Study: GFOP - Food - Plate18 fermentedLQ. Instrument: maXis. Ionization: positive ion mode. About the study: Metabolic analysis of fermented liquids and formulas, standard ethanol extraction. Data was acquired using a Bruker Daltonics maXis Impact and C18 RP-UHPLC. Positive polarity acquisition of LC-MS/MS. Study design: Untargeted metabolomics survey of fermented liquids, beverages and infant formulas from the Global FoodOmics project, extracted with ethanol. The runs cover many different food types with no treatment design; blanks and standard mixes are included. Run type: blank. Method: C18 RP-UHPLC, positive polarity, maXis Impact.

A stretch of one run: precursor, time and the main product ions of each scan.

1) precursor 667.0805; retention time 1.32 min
MZ  Relative
393.9832  4
540.0076  11
622.0259  100
623.0255  16

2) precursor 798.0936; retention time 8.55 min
MZ  Relative
86.0961  7
146.9810  31
184.0728  100
504.3482  7
577.5293  5
599.4998  10
603.5367  10
625.5201  19
626.5255  8
723.4909  12
749.5134  16
750.5050  13
782.5620  18
783.5732  11
786.6057  16
787.6009  8
795.5260  6
795.5928  5

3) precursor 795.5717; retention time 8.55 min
MZ  Relative
124.9998  5
146.9814  30
184.0731  100
185.0710  5
198.9700  5
504.3480  9
599.5026  13
603.5303  12
625.5139  13
626.5293  9
723.4872  9
749.5142  22
750.5132  11
782.5749  13
783.5737  7
786.5975  15
787.6180  5
793.4922  7

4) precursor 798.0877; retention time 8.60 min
MZ  Relative
146.9811  31
184.0738  100
185.0806  6
195.0015  7
467.2484  5
577.5240  5
599.5124  6
600.4986  6
603.5342  10
625.5178  14
626.5202  6
723.4973  8
749.5092  15
750.5053  13
782.5727  14
783.5774  14
786.6043  11
787.6027  5

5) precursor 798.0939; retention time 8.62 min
MZ  Relative
146.9832  23
184.0727  100
185.0760  12
195.0016  7
504.3430  5
599.5021  8
603.5342  7
604.5372  5
625.5110  16
626.5173  5
723.4962  8
749.5114  16
750.5181  12
751.5128  5
782.5737  12
783.5751  8
786.5988  14
787.6088  7

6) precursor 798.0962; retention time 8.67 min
MZ  Relative
146.9825  21
184.0737  100
185.0758  7
195.0027  7
504.3431  5
577.5164  5
599.5020  6
603.5338  6
604.5247  5
625.5142  11
626.5201  8
723.4940  6
749.5071  11
750.5194  5
782.5663  8
783.5678  6
786.6008  13
787.6065  6

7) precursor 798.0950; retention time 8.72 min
MZ  Relative
86.0967  7
146.9818  32
184.0727  100
185.0767  7
195.0023  8
504.3465  7
599.4955  5
603.5363  9
604.5429  7
625.5144  11
626.5161  8
749.5128  15
750.5185  10
782.5678  10
783.5661  9
786.6005  10
787.6050  5

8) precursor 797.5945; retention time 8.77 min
MZ  Relative
146.9822  34
184.0733  100
185.0749  13
195.0024  8
504.3563  6
577.5203  6
603.5366  12
604.5406  5
625.5156  11
626.5233  6
723.4919  5
724.5079  5
749.5111  16
750.5148  8
782.5715  12
783.5706  5
786.6049  14
787.5937  7

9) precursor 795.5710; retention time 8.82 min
MZ  Relative
146.9832  33
184.0737  100
185.0765  7
198.9748  7
504.3445  5
599.4981  6
603.5373  15
604.5358  6
625.5140  19
626.5156  6
723.4852  9
749.5184  23
750.5144  7
782.5676  23
783.5613  7
786.6002  19
787.6157  7
793.4954  13

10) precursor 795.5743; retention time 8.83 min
MZ  Relative
146.9818  21
184.0737  100
185.0782  6
195.0041  8
504.3462  10
603.5319  9
604.5434  4
625.5217  14
626.5209  5
749.5091  15
750.5073  6
782.5718  11
783.5647  4
786.6019  13
787.6056  6
793.4951  10

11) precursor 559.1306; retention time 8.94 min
MZ  Relative
223.0648  10
224.0639  4
225.0493  6
227.0406  5
281.0478  3
285.0103  5
286.0092  3
287.0115  6
288.0126  3
299.0626  4
300.0623  6
301.0639  5
355.0683  3
356.0694  6
357.0705  12
358.0711  5
373.0991  5
559.1304  100

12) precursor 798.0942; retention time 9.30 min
MZ  Relative
146.9801  24
184.0729  100
185.0766  6
195.0040  19
504.3502  4
603.5338  10
625.5239  12
627.5202  4
723.4976  4
749.5103  16
750.5131  7
782.5541  6
783.5717  4
786.5960  16
787.6080  6
795.6103  7
